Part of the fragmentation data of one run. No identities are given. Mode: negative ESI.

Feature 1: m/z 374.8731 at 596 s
41.0028 17
59.0124 100
60.0207 17
60.9957 20
61.9875 40
63.0420 17
78.9163 80
85.0029 17
91.0271 17
94.9746 20
96.9625 40
112.9847 17
114.9334 17
116.9292 17
117.0584 17
118.9222 20
121.0650 17
122.9806 40
172.9531 20
206.9145 17
232.9262 20
236.1048 17
258.9195 100
274.8690 20
276.8928 40
313.1745 20
338.9228 20
356.8498 20

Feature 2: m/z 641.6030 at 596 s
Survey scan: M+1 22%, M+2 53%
343.0566 43
350.8439 43
442.8447 50
478.7848 50
521.9218 43
522.8051 50
525.8814 43
529.8042 43
535.9678 43
538.7596 50
538.9619 43
539.3861 43
539.8398 43
540.8231 43
543.8274 50
545.7758 43
547.7836 43
552.1965 43
556.2856 43
561.2718 43
561.7980 43
563.8016 43
581.1984 50
587.7418 50
605.7746 100
623.7218 50
623.8376 50
639.5655 100

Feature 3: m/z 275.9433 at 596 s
41.9996 55
58.0310 4
59.0147 5
61.9887 100
65.8829 4
80.9163 4
85.9997 4
96.9627 4
98.0019 4
99.0145 4
101.0327 4
109.0699 4
110.1173 4
117.9344 4
119.9775 4
123.0571 4
124.9443 4
144.0730 4
152.0372 4
154.0591 4
166.1031 4
172.9570 4
175.0145 4
214.9168 10
230.0571 5
239.9143 15
257.1320 5
257.9145 35

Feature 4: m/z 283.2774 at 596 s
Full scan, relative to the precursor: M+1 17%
44.0019 100
45.0013 43
59.0136 50
61.9909 50
65.0381 43
71.0495 50
79.9547 43
82.9644 43
89.0245 43
92.0490 43
96.9627 43
99.0495 43
111.0454 43
120.9755 43
122.9324 43
123.0820 43
125.0135 43
126.9742 43
146.0788 43
152.1342 43
152.9865 50
154.0661 43
183.0639 43
184.0196 43
197.9518 100
212.9825 50
223.0202 50
265.2557 100

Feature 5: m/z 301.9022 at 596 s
42.0023 12
43.0019 12
44.9984 12
59.0201 10
60.0153 10
61.9876 100
65.9993 12
68.9928 10
76.0026 10
78.9176 49
83.0514 10
85.0276 10
88.0078 10
97.0443 10
100.9861 10
106.9929 10
116.0405 10
123.0836 10
126.9092 10
128.0310 12
134.9891 10
135.9427 10
144.0207 12
167.1044 12
255.9660 24
266.9016 12
283.2712 49
283.8818 12

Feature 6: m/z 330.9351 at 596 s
43.0009 4
59.0136 4
61.9865 6
78.9176 6
156.9981 4
198.9555 6
214.9126 8
232.9308 6
258.9198 100
295.2449 4
313.2570 6

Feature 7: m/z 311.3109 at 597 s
57.0333 4
59.0168 13
60.0197 4
61.9865 9
68.9893 4
79.9547 5
119.0465 9
122.9729 5
125.0197 5
156.0680 5
170.0034 5
179.1172 5
183.0087 100
184.0215 22
197.0216 9
198.0388 9
204.9002 5
216.0080 4
219.1754 4
221.1919 4
223.0412 4
226.0652 5
232.9243 5
239.0856 5
274.8857 17
292.8904 9
293.1334 5
296.0036 5

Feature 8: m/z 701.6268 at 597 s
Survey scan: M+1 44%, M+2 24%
59.0157 28
311.1737 28
395.9000 8
500.7973 9
547.8237 18
582.7925 28
585.9315 8
590.7855 8
594.2644 8
598.8879 8
600.7602 8
601.7560 8
602.7562 8
605.4365 8
608.7432 8
609.7560 8
621.8289 8
623.8104 9
623.9156 9
625.5068 9
627.7864 8
629.7244 9
631.4995 8
639.7546 9
641.5723 100
647.6913 9
665.7442 36
683.7475 18

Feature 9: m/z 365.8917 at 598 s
42.0014 9
59.0135 16
61.9865 100
78.9138 16
80.9163 9
87.0244 9
96.9612 16
101.0383 9
111.0394 9
122.9791 9
124.0051 24
126.0573 16
126.9028 16
140.9809 9
148.0111 9
168.0630 24
186.0687 9
188.9417 9
198.9553 16
223.9550 9
224.8981 9
233.9204 16
268.1265 9
270.2154 9
279.9718 9
280.8943 31
286.9180 9
304.9406 16

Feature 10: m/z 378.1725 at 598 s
42.9981 7
59.0146 14
60.9914 22
61.9898 29
80.9138 7
96.9598 14
116.9247 14
117.9282 7
119.9790 7
121.9775 7
194.0150 7
220.1458 14
221.1541 14
236.1178 7
239.0094 7
240.9164 7
248.9570 7
257.9301 14
258.9241 36
274.8809 22
276.8765 7
278.9334 7
292.8686 7
293.1813 22
294.8729 7
297.8486 7
341.8632 100
359.8827 22

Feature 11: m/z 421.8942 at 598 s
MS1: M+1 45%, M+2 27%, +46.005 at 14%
42.9991 5
59.0103 10
61.9887 16
78.9151 5
79.9546 5
80.9163 5
119.9466 5
124.0051 16
124.9694 5
126.0021 10
127.9737 5
198.1118 10
224.0875 10
242.0979 16
248.0244 5
257.9098 5
260.8770 5
270.0537 10
274.8739 21
277.8689 5
297.1432 10
302.8877 5
318.8906 100
336.8977 21
337.2021 5
337.8553 5
385.8755 10
403.8552 21

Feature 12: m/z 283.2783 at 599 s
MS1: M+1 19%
44.0056 50
59.0125 43
61.9887 100
66.0096 50
73.0270 43
83.0271 43
85.0289 100
97.0609 43
98.0255 43
103.0427 43
111.0809 43
119.0127 43
125.0935 43
127.0422 43
136.9966 43
139.0769 43
144.9954 43
146.9632 43
150.9975 43
152.0336 43
152.1480 43
162.9863 50
178.9742 50
184.9873 50
219.1358 50
223.0264 50
243.0150 50
265.2601 50

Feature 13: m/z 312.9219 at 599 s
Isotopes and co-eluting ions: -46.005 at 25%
43.0064 12
59.0135 14
59.9641 27
61.0177 12
61.9865 12
72.0193 12
74.9988 14
79.9572 12
80.9188 14
85.0302 12
91.0205 100
94.0253 12
95.0227 12
95.9509 12
96.9640 12
100.9352 12
118.9851 14
133.0466 14
146.9684 14
185.0140 14
198.0327 12
199.9934 12
236.8743 14
253.1945 14
258.9219 88
264.9810 14
276.8813 27
283.2616 55

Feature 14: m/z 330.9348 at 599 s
42.9991 3
60.0153 3
60.9705 3
61.9876 27
74.9927 3
78.9213 8
83.0527 3
84.0211 3
86.9982 3
96.9557 4
116.9293 3
135.9459 3
136.9160 3
139.0752 3
142.0073 3
151.0683 3
154.9429 3
157.0438 4
198.9474 4
214.9187 4
232.9263 11
236.0898 4
240.8968 4
258.9174 100
260.0107 4
270.9343 4
271.0916 4
313.2568 8

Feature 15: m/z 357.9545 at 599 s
59.0168 4
61.9887 100
198.9514 4
257.9302 4
258.9196 17

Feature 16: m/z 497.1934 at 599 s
59.0168 50
61.9831 50
112.9818 43
144.1640 43
156.9839 43
157.1230 43
158.9976 43
171.9917 50
186.8440 43
198.0446 43
202.9035 43
204.0360 43
218.0118 43
240.9928 43
255.0741 43
264.9558 43
283.2664 43
292.9095 43
296.1364 43
298.9119 43
311.1636 100
362.8909 50
378.8354 50
396.8343 50
416.7928 50
418.8409 100
442.8066 50
478.8005 50

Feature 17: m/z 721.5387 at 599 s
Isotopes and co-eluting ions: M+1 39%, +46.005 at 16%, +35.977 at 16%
78.9201 43
222.1542 43
255.2312 50
292.1644 43
306.9637 43
309.8215 43
343.8903 43
355.1266 43
384.9182 43
396.8594 43
417.9556 43
434.1494 43
464.9145 43
483.2697 43
497.1400 43
505.3959 43
516.8971 43
521.9125 43
579.6956 43
583.7867 43
601.7040 43
602.7248 43
607.7620 43
625.7173 50
685.7476 100
703.5255 50
703.7230 50
703.9131 50

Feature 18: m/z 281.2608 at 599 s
41.9978 100
61.9887 2

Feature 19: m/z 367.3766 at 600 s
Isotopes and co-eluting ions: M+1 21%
42.9991 43
59.0189 100
61.9876 43
77.0524 43
79.9584 43
80.9138 50
83.0475 43
84.0443 43
95.9757 43
98.9487 50
106.9855 43
110.9757 50
124.0114 50
126.0605 43
137.0245 43
138.0480 43
141.8516 43
146.9411 43
168.0685 43
181.1692 43
198.0960 43
199.1695 43
204.9162 50
210.0842 43
212.0851 43
222.0076 43
232.9263 43
281.2383 50

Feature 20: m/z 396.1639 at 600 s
59.0168 14
60.9936 12
61.9887 41
93.0372 12
96.0088 12
111.0172 12
120.0436 12
121.9403 12
122.9791 12
126.0510 14
151.9972 27
172.9329 12
175.0405 12
183.0124 27
214.0666 14
274.8879 14
296.8551 14
298.0500 12
303.8839 12
309.2059 12
311.1661 100
312.1783 14
316.9263 12
317.8952 14
319.8626 14
322.0403 12
323.9977 12
328.0296 12

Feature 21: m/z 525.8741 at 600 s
59.0179 25
61.9887 50
154.0171 25
181.0652 21
189.0306 21
206.0483 21
220.9431 21
241.0953 21
312.1733 25
344.9335 25
360.9286 25
382.9164 21
388.8765 25
389.9136 21
390.8355 21
396.3976 21
401.9146 21
419.8942 25
422.2097 25
422.8568 100
425.8530 50
440.8511 50
444.8375 50
445.8458 25
446.0595 25
465.8058 25
489.8319 25
507.7713 25

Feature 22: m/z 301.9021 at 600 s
42.0032 31
42.9990 31
59.0114 31
61.9886 99
72.9957 13
78.9163 100
81.9727 13
96.9626 13
110.0612 13
111.0438 13
113.9952 13
115.0419 15
117.0249 13
119.0218 13
119.9712 13
124.0019 13
126.0304 13
128.0308 15
129.0106 13
131.0490 13
135.0543 13
135.9950 13
158.0226 13
161.9008 13
227.9536 15
255.9635 15
283.8933 31
301.8978 62

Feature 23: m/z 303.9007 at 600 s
41.9968 3
45.9917 3
59.0124 3
61.9886 100
63.9962 3
68.0528 3
69.0091 3
75.0243 3
80.9163 7
96.9598 4
100.0378 3
124.0066 3
138.0562 3
139.0470 3
150.0801 3
163.9960 3
165.9562 3
186.0610 3
195.0479 3
197.9674 3
201.0878 3
206.9671 3
216.9320 3
220.1437 3
220.9388 3
222.0536 3
228.2911 3
241.9601 7

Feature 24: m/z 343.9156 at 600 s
45.9937 17
60.0185 17
61.9886 60
74.0332 17
83.0475 17
87.0440 17
88.0406 17
96.9626 17
116.9338 17
120.0189 17
122.9728 17
124.0019 20
126.9075 17
141.0610 20
174.0415 17
176.9943 17
183.0104 17
184.9509 17
198.9513 17
200.9842 17
207.0055 17
214.9124 20
221.0976 17
224.0853 20
240.9098 17
241.0385 17
258.9150 100
284.2675 60

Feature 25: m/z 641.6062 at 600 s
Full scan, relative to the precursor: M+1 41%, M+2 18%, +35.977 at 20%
59.0124 29
121.9526 29
137.9885 29
146.9598 29
173.0252 29
178.0222 29
213.9576 29
224.0811 29
224.9507 29
256.2266 29
297.1479 29
314.1726 29
366.1667 29
374.8551 29
397.8649 29
422.8537 29
441.8428 29
465.3083 29
497.1491 33
522.8276 33
525.8203 33
526.7971 29
535.7532 29
535.9647 29
547.8231 33
561.8813 67
605.7747 100
623.7395 33

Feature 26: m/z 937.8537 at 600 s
59.0178 43
124.0066 43
126.0052 43
146.9717 50
185.9920 43
207.9548 43
359.0140 43
577.2280 43
605.7851 43
610.0608 43
615.8433 43
641.5823 50
641.7888 43
664.7504 43
689.8160 43
771.7302 43
776.2537 43
777.7187 43
812.8089 43
817.6961 43
839.7680 43
840.7905 43
883.5986 50
883.8158 50
901.6100 50
901.7367 50
901.9012 50
919.8118 100

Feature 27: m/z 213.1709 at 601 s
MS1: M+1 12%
41.9986 100
45.0031 43
52.0184 43
58.0309 43
59.0146 100
59.9695 43
61.9886 50
68.9998 43
70.0355 43
76.9660 50
80.0489 50
82.0656 100
83.0475 100
93.0317 43
96.9598 50
100.0744 43
107.0247 50
108.0492 43
110.0995 43
111.1015 43
125.0903 43
131.0345 43
134.9171 43
141.0193 43
149.0747 43
151.1097 50
154.1269 43
182.0516 43

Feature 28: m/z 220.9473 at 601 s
43.0027 25
59.0146 100
59.9869 21
61.9897 21
65.0154 21
74.9890 21
77.0376 50
78.9188 21
82.9758 50
85.0340 21
93.0331 25
94.0375 21
95.0569 21
98.9557 21
110.0405 21
119.0203 25
120.0159 21
121.0125 21
122.9790 21
131.0377 25
134.9530 25
135.9655 25
136.9406 50
147.0501 21
149.0095 21
158.9957 25
178.9835 25
202.9954 25

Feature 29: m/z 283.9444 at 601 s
61.9886 100
65.0143 29
79.9596 29
83.0283 33
84.0455 29
85.0301 29
96.0418 33
96.9584 29
108.0448 29
123.0866 29
124.0035 33
126.0178 29
138.1437 29
143.8907 29
149.0627 29
156.9574 29
163.9744 29
165.0595 29
170.0179 29
178.9816 29
180.9460 29
183.9603 29
194.0463 29
198.9552 67
213.0253 29
221.9928 29
224.0874 67
225.0224 67

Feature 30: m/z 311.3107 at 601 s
58.0309 3
59.0157 3
79.9559 3
80.9150 3
83.0513 3
119.0464 3
124.0019 3
126.0509 3
127.0089 3
130.0598 3
133.0870 3
170.0069 3
183.0104 100
184.0213 10
197.0293 3
198.0326 10
203.0515 3
204.9161 3
208.1190 3
212.1361 3
213.1546 3
216.0077 3
240.0816 3
247.1641 3
249.0168 7
274.8761 10
284.2675 10
292.8781 3

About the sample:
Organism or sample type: Haliotis discus hannai
Acquired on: ABI Sciex 5600 TripleTOF
Study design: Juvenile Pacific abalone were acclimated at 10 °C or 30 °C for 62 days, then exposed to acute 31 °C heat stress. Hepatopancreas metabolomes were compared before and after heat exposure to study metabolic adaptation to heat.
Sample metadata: acclimation: 30 °C for 62 days; method: negative ion mode, HILIC; treatment: 31 °C acute heat for 3 hours; material: hepatopancreas; heat exposure: group H exposure to 31°C for 3hours
Study: Metabolomics Adaptation of Juvenile Pacific Abalone Haliotis discus hannai to Heat Stress
Repository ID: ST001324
